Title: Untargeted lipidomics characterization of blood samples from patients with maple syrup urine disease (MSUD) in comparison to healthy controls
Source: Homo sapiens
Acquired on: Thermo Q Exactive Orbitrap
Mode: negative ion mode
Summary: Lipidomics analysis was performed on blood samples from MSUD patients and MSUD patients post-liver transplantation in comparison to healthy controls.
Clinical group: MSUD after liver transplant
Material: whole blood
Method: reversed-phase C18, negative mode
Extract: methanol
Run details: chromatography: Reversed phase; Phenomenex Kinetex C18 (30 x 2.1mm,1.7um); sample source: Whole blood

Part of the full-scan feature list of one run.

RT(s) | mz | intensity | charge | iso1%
173 | 1185.1179 | 1.0e5 | 1 | 32
173 | 904.6817 | 1.0e5 | - | -
173 | 562.3880 | 1.0e5 | - | -
173 | 717.5091 | 7.0e4 | 1 | 55
173 | 941.5166 | 6.0e4 | - | -
173 | 883.5888 | 5.4e4 | - | -
173 | 392.3089 | 5.0e4 | - | -
173 | 640.4798 | 4.5e4 | - | -
173 | 227.0922 | 3.4e4 | - | -
173 | 271.1187 | 3.3e4 | - | -
173 | 213.0763 | 2.9e4 | - | -
173 | 301.1293 | 2.9e4 | - | -
174 | 495.2625 | 8.9e4 | - | -
174 | 793.5745 | 6.4e4 | - | -
174 | 205.1591 | 5.9e4 | - | -
174 | 509.3335 | 2.7e4 | - | -
174 | 211.0971 | 2.1e4 | - | -
175 | 396.3482 | 2.3e5 | - | -
175 | 929.6968 | 1.6e5 | 1 | 56
175 | 859.6532 | 1.5e5 | - | -
175 | 846.5865 | 1.1e5 | 1 | 50
175 | 650.4770 | 1.0e5 | - | -
175 | 819.5959 | 4.8e4 | - | -
175 | 287.1138 | 2.9e4 | - | -
175 | 182.9877 | 2.6e4 | - | -
176 | 881.5194 | 2.4e5 | 1 | 52
176 | 519.3904 | 1.8e5 | - | -
176 | 499.3795 | 1.6e5 | - | -
176 | 559.4736 | 1.6e5 | 1 | 47
176 | 742.5035 | 1.3e5 | - | -
176 | 306.2008 | 5.8e4 | - | -
176 | 769.4989 | 4.5e4 | - | -
176 | 366.2209 | 4.1e4 | - | -
176 | 225.1128 | 3.1e4 | - | -
177 | 809.5534 | 8.2e4 | - | -
177 | 505.3326 | 5.7e4 | - | -
177 | 1000.6300 | 5.2e4 | - | -
177 | 1153.0904 | 4.3e4 | - | -
177 | 814.5596 | 3.7e4 | - | -
177 | 214.1525 | 2.3e4 | - | -
